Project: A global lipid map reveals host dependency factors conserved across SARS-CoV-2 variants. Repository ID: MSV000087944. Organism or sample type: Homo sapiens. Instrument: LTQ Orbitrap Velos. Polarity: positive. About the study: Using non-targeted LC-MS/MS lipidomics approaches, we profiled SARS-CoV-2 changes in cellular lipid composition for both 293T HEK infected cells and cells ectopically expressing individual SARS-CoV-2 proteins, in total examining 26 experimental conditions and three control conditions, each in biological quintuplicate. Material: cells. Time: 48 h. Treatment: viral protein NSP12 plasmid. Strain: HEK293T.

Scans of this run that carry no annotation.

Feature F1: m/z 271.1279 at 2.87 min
128.8986 50
147.1868 25
160.8368 17
173.0565 47
197.1965 23
227.1404 19
229.2023 19
235.1627 46
240.2894 100
253.1599 61

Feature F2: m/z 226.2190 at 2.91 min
128.9088 6
138.1024 14
145.0285 13
150.1991 89
152.1650 26
166.2120 100
190.2145 12
192.2444 15
194.1743 8
210.1044 35

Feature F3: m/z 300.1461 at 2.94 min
99.0850 12
135.0789 18
159.1329 24
174.1595 8
198.2474 8
225.2030 18
242.9023 22
253.2570 10
282.2775 56
283.2262 100

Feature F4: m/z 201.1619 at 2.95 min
98.9628 6
114.0558 9
116.0705 18
122.0963 5
201.1607 100

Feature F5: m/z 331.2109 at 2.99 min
99.0291 8
185.1357 100
203.0915 11
249.1106 11
253.1482 59
255.0298 8
262.9542 13
295.2194 17
300.3345 8
314.3342 9

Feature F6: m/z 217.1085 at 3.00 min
101.0037 2
107.1168 4
119.1444 6
155.1113 29
159.0992 8
161.1967 4
173.0924 100
199.1125 68

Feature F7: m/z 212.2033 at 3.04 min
86.0734 23
112.0361 13
130.1535 37
136.0693 47
138.0557 5
141.1165 9
142.1053 38
166.1363 13
179.1365 35
195.2454 100

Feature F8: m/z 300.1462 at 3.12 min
153.1880 60
162.1048 33
197.2046 65
205.2204 40
223.1348 60
239.1062 82
263.1650 100
269.3066 30
281.3505 64
291.2699 96

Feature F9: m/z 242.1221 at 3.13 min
142.0666 52
155.1211 15
178.0779 13
200.0720 10
206.2138 12
207.1179 27
210.1327 20
213.1344 14
224.2803 100
225.2169 60

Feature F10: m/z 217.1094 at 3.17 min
87.0765 4
99.1264 2
142.0899 8
147.1575 26
155.1238 100
158.0933 8
173.2094 75
176.0245 3
199.1977 51
199.8677 6

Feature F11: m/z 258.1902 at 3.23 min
113.1002 13
136.1502 15
142.1653 5
156.1691 100
183.2026 2
229.0594 2
231.0656 6
239.1378 4
241.2089 3

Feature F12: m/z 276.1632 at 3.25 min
57.9442 8
143.0142 5
171.1423 16
174.1514 13
177.1705 8
218.1086 100
234.2883 16
241.2434 20
250.1513 3
258.2451 22

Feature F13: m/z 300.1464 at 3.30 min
113.1510 7
229.1508 8
239.2845 4
240.2262 4
254.2668 41
263.2419 14
264.1747 7
265.2280 7
269.3021 12
283.2314 100

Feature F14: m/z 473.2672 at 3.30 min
357.2499 11
391.1269 17
405.3965 9
412.2252 7
415.0605 25
415.9423 7
417.3189 9
429.1016 16
439.3225 10
456.4221 100

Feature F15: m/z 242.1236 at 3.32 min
81.1123 4
109.1447 12
114.1456 10
140.1321 15
142.1200 9
196.2190 13
199.1082 17
206.2428 11
224.2674 91
225.2104 100

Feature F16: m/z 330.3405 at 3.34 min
104.9928 1
108.8790 1
124.1416 1
147.9483 1
330.3383 100

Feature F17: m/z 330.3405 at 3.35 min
187.0065 24
207.0720 66
238.2979 34
252.0304 43
253.0065 35
254.0710 61
267.1893 40
298.2672 26
312.1753 100
313.2773 44

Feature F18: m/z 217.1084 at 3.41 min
89.1171 11
111.0489 4
143.1891 17
155.0761 82
158.0972 3
172.9857 93
189.1322 9
199.0699 100

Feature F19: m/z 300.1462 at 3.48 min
111.0271 22
129.0747 13
193.0863 15
207.1787 14
243.3036 24
257.2536 22
268.2732 100
281.3013 13
282.3014 95
283.2231 75

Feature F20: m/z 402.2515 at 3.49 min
173.2007 13
235.1240 70
258.2534 26
265.1920 12
315.8202 15
321.0814 36
344.3724 52
346.2834 31
385.3554 100
390.4249 16

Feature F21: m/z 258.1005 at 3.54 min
91.8600 2
99.8556 2
140.1128 2
175.9438 2
200.8094 2
222.9192 2
258.0978 100

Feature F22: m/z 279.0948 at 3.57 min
89.0868 52
133.1006 31
137.1797 16
151.1883 16
161.2023 15
177.2206 47
195.1671 78
205.0909 100
219.1816 16
243.2492 14

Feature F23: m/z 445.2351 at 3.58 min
284.9666 4
362.9548 21
385.1127 6
386.7014 5
400.3696 6
411.9103 4
426.7159 10
427.4730 12
428.9377 100
429.9285 4

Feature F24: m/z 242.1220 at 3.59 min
114.1420 13
121.1493 8
184.2113 34
206.1655 18
209.2416 2
225.2006 100

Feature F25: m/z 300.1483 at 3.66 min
97.1163 3
142.1009 5
166.0474 4
169.1237 5
199.1305 13
225.2073 3
268.3217 50
281.3516 21
282.3351 30
283.2915 100

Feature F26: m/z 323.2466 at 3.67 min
89.1218 44
129.1429 14
133.0319 80
173.1465 48
177.0905 28
217.1724 45
221.1856 6
235.2312 8
239.1372 100
279.3152 8

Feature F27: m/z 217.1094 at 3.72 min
111.0919 12
129.0695 16
135.1377 10
143.1242 7
155.1413 100
173.1609 81
176.0494 7
189.2348 10
198.0180 4
199.2346 89

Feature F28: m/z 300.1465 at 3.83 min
113.0149 3
158.0846 7
230.0822 8
239.2824 22
248.7648 12
253.2686 4
257.2663 4
281.3024 25
282.3113 75
283.3242 100

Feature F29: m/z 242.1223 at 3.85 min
88.0504 16
126.0480 25
164.0956 18
195.1941 34
196.0530 13
199.9200 15
206.1544 13
224.2281 65
225.2118 100
226.0329 13

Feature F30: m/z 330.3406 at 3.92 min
92.8591 1
155.8457 1
266.9433 1
269.2673 2
280.9553 1
314.0858 1
321.3338 1
324.0108 1
325.1370 1
330.3381 100

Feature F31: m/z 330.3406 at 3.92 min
164.8869 15
179.1461 14
238.2845 20
251.1271 17
253.0046 20
254.0921 11
269.3314 100
270.2744 19
273.1790 14
313.2408 21

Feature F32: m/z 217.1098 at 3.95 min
82.9926 3
111.0322 14
129.0520 11
155.1291 50
173.1606 100
176.0629 6
199.2088 35

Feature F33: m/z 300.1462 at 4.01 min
109.0831 10
125.1618 5
129.9980 10
185.1862 4
236.2755 4
253.2138 10
258.2060 7
273.3416 6
282.3363 100
283.2968 61

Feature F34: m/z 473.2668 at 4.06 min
337.3340 41
357.2272 60
391.2181 100
412.4788 43
413.2421 54
415.4159 55
433.3291 57
454.4077 56
455.4054 90
456.4766 78

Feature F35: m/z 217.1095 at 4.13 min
111.1118 10
123.1382 4
155.1402 100
158.1921 10
176.0898 18
199.1471 99

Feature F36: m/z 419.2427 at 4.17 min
126.9785 54
149.1380 74
150.0277 32
181.0990 38
275.2331 68
293.1391 36
303.1884 55
337.1617 80
383.0851 41
401.2853 100

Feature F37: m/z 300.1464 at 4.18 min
106.8703 1
117.9064 1
121.1579 1
129.9668 1
153.1444 1
194.9271 1
211.7981 1
249.8073 1
268.2672 2
300.1463 100

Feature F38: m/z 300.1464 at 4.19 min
114.1349 12
151.0219 11
153.1690 17
200.0943 8
238.2753 65
239.2807 44
268.3093 87
281.2721 17
282.2510 100
283.2771 62

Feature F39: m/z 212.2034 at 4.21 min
83.0960 34
109.1056 8
126.1285 51
141.1537 8
152.1677 48
179.1877 63
180.2086 62
194.0928 100

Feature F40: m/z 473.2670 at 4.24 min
240.8494 54
357.1775 24
388.0671 30
391.0980 56
413.1595 75
415.3930 100
418.0310 34
431.2715 36
441.1985 49
455.2887 84

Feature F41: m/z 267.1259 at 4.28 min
97.1219 20
123.1656 33
179.1865 19
182.9935 21
209.2206 22
211.1232 29
221.1078 15
231.2916 62
249.2565 100
250.2561 21

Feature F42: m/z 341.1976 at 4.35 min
97.1157 16
103.0839 11
267.1769 46
280.2851 51
281.3077 100
285.2173 49
296.3311 12
299.0626 18
305.2448 13
323.1872 84

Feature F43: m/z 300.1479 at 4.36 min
143.1757 1
167.8986 1
190.8229 1
191.0648 1
239.2239 1
268.2646 3
300.1461 100

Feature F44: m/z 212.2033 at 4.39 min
109.1226 20
126.0026 5
137.0909 8
138.1005 9
153.1675 17
176.2177 33
179.0427 96
180.1826 48
195.2058 100

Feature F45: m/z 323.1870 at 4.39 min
122.0470 15
149.1612 15
163.1905 25
249.2381 13
263.2528 31
267.2213 100
278.9273 17
287.3450 17
291.1861 14
305.3083 75

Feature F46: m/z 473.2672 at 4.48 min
240.1971 32
353.3722 17
357.2078 69
413.1949 26
415.2408 58
417.2774 17
432.2571 32
454.7724 77
455.5039 100
456.3172 91

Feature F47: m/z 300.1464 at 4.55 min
137.1273 25
161.1063 19
185.1077 14
213.2607 14
238.2905 85
254.3174 24
268.2881 55
269.3281 22
282.2478 100
283.3013 77

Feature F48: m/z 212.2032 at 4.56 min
122.1596 15
178.1744 86
179.2050 100
180.1846 76
195.2073 96

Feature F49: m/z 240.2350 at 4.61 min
114.1417 7
136.1019 50
145.1061 24
164.1424 48
166.2099 12
178.1841 61
180.1750 22
207.1110 45
222.2299 100

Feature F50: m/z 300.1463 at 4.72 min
130.0798 1
140.0124 1
189.0562 1
189.9152 1
213.7676 1
239.2499 1
267.0636 1
268.2657 2
269.2680 1
300.1462 100

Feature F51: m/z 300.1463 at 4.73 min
176.1737 4
197.1056 5
238.2575 18
240.2032 9
242.8018 4
254.1158 5
269.3300 11
281.2215 7
282.2961 100
283.2242 24

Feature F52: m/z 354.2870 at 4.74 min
103.0506 100
175.1346 44
336.3385 10
337.2481 11

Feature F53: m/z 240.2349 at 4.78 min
89.1207 7
99.9650 16
133.1462 20
139.0777 34
180.8893 100
195.2301 45
199.0899 23
212.2475 47
222.1426 99
223.1519 94

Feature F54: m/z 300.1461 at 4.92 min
91.9512 1
147.9534 1
160.9914 1
164.9115 1
196.9018 1
232.7491 1
252.8505 1
268.2656 1
276.8955 1
300.1463 100

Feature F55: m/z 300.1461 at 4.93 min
95.0910 10
142.0899 7
169.1597 11
195.2176 9
212.2021 8
237.2145 6
256.2792 15
269.2589 11
282.3436 100
283.2781 30

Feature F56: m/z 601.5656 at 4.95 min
300.7372 17
301.3653 100
339.2655 6
377.3283 17
502.6755 6
503.7935 7
516.9545 8
519.2773 9
541.4951 17
583.8126 9

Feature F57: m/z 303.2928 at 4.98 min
220.9730 7
240.2336 16
241.2370 27
242.2401 100
303.2921 46

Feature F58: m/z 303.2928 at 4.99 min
240.2709 25
241.2775 100
242.2527 95

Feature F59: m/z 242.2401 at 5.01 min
241.1934 1
241.2061 2
241.2156 1
241.2368 100
242.0886 1
242.1217 10
242.2396 33

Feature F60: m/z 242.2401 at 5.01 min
108.1491 8
109.0312 15
142.1396 19
153.1047 13
171.9704 10
182.1387 20
184.2318 11
200.9230 15
224.2684 100
225.1623 26

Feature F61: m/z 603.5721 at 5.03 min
265.2856 55
268.9799 33
301.2153 50
302.2051 83
465.3670 34
510.3130 42
521.1569 72
529.4977 48
559.2534 33
585.3832 100

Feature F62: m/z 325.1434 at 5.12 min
108.9224 10
121.0931 5
142.9284 86
191.2410 12
223.1577 12
264.2380 48
265.1060 13
272.2996 5
307.3812 100
308.2986 5

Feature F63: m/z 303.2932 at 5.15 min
220.9719 3
240.2337 15
241.2370 32
242.2400 100
303.2923 48

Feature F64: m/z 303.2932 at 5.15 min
240.2240 21
241.2141 56
242.2147 100

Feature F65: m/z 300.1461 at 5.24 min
94.0219 1
154.1442 1
185.1796 1
192.2093 1
225.0425 1
228.1448 1
266.7912 1
276.7643 1
282.2417 1
300.1463 100

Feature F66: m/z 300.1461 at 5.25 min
90.0502 9
188.1988 6
199.1342 18
240.2793 17
256.1921 6
258.2476 6
268.3215 67
281.2670 12
282.3316 100
283.2789 45

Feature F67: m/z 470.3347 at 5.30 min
103.0403 11
132.9507 3
201.1360 20
235.1233 12
245.2023 9
278.9686 8
341.2011 49
410.1697 3
452.1935 8
453.2881 100

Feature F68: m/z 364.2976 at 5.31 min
195.2077 18
212.1167 13
235.2542 20
248.1932 28
290.1006 24
302.3316 27
303.2766 90
306.3510 31
332.6569 15
346.4028 100

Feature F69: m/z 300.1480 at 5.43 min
129.8889 1
134.9298 1
220.0929 1
268.2661 1
300.1461 100

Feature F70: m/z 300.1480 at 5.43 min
160.0774 11
214.1028 8
226.1132 21
227.2407 7
231.1880 7
240.2399 27
264.1812 8
281.2046 16
282.3003 100
283.2279 23

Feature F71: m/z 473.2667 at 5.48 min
239.2856 21
240.9508 47
332.9377 31
347.9669 21
366.3186 19
384.9183 23
412.3576 24
414.8363 18
455.3962 100
456.4461 63

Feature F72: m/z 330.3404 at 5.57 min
103.1013 10
106.1187 11
163.2133 10
186.1814 12
200.1240 11
245.2693 10
253.1506 13
269.3094 100
270.3096 19
313.2169 12

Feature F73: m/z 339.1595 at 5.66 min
95.0864 5
128.1221 2
135.0305 2
142.9393 100
206.0228 2
265.2543 2
274.9771 4
297.0590 2
329.6707 2
339.1591 84

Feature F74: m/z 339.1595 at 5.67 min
109.1307 31
114.1358 14
135.1006 20
142.8973 88
163.1886 19
207.2457 48
221.1869 25
297.1871 28
311.2265 15
321.3954 100

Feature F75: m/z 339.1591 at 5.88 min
95.0604 11
142.9214 100
149.1483 15
219.1717 13
222.1626 20
247.3028 33
265.2558 45
278.1581 12
303.3684 21
322.3996 17

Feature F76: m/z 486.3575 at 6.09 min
273.8845 2
292.2291 2
359.3126 7
360.2536 10
398.2679 3
399.2299 70
426.4134 2
428.9497 2
468.4969 23
469.3594 100

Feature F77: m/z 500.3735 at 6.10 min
95.0864 3
102.1282 100
166.9793 3
171.9369 3
181.1061 3
190.7829 3
233.2086 3
329.3029 3
359.2610 24
403.6785 4

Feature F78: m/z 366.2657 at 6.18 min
142.0920 15
267.3326 8
280.8388 15
303.9966 34
305.3213 100
308.1971 14
328.3638 42
347.3857 28
348.3435 54
349.2101 54

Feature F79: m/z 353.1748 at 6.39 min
142.9393 83
353.1751 100

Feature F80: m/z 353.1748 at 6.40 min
95.0808 7
125.1502 7
142.9693 100
219.2370 14
265.2122 14
266.1944 5
279.3494 19
318.3947 6
319.2339 10
334.0328 5

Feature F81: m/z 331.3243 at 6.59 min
268.2639 11
269.2682 28
270.2712 100

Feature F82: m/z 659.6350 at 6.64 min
330.3791 25
403.2341 23
460.3659 32
576.3726 17
577.2775 24
598.3870 19
601.5165 36
641.5820 54
642.4993 100
651.0638 28

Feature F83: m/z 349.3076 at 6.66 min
99.1101 41
149.1647 45
152.1895 18
273.2479 13
289.2624 40
304.1917 27
313.2272 20
330.3743 14
331.3703 100
340.7881 31

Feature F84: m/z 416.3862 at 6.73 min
88.0434 71
220.1519 2
295.0364 2
329.2838 100
330.1373 2
356.3844 2
398.4395 3
399.3851 12

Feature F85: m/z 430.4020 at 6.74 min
208.9855 21
341.1323 22
342.1482 59
343.0258 23
345.1591 25
370.3479 21
371.1217 28
372.4231 36
385.3818 20
413.2401 100

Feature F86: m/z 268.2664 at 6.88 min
97.1205 24
162.1395 22
166.0238 11
181.0296 15
181.9400 12
198.1817 11
208.1591 16
211.1707 24
250.2614 100
251.1190 20

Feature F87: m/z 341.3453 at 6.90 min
84.1126 100
85.1055 40
86.0568 3
108.0851 3
114.0717 23
115.0837 14
322.3877 16
323.3992 6

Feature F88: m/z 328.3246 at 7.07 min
75.0490 45
117.1490 100
184.9958 6
212.1991 8
251.2286 15
252.1513 15
253.0716 7
268.3050 44
278.2640 7
311.3480 46

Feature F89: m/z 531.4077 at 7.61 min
104.1074 4
184.0535 3
184.0741 100
185.0778 34
186.0786 21

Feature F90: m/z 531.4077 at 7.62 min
124.9756 2
184.0480 100
185.0392 34
186.0498 11
511.6686 4
512.4602 79
513.4282 37

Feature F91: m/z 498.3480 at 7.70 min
104.0780 11
105.0790 5
184.0573 38
185.0616 14
186.0773 8
478.4677 5
479.4296 77
480.4166 100

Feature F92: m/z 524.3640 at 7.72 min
184.0613 100
185.0626 35
186.0505 18
504.6826 3
505.4316 31
506.4184 58
507.3886 3

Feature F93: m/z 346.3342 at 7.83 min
83.0918 39
95.0934 39
97.1321 39
121.1515 80
135.0642 100
149.1636 53
157.1399 73
286.0952 67
298.3648 52
328.2865 67

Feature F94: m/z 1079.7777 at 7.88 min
104.1074 65
146.9824 4
491.3036 2
492.3100 100
551.3839 45

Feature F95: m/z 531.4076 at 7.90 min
104.1075 42
105.1108 11
184.0744 100
185.0779 26
186.0788 4
347.3383 2
512.3946 11
531.4092 5

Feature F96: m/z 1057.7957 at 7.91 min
104.1075 62
184.0743 89
258.1114 3
346.3352 2
511.3916 16
529.4022 100
530.4053 9

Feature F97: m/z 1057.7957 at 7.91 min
511.5330 16
528.7546 8
529.7405 100
543.5143 6
631.6107 2
632.5858 21

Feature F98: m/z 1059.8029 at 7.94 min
104.1075 67
105.1106 11
184.0742 100
185.0780 18
186.0784 8
511.3916 6
512.3939 9
529.4023 42
530.4052 62
531.4080 39

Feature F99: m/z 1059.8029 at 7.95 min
511.3978 13
512.4225 17
529.3864 84
530.4143 100
531.4104 47
543.4155 6
544.4378 7
632.5674 18
633.5388 30
634.5372 13

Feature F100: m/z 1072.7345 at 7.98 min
104.1075 100
146.9830 5
485.2660 72
491.3033 3
492.3098 78
544.3400 33
551.3839 37
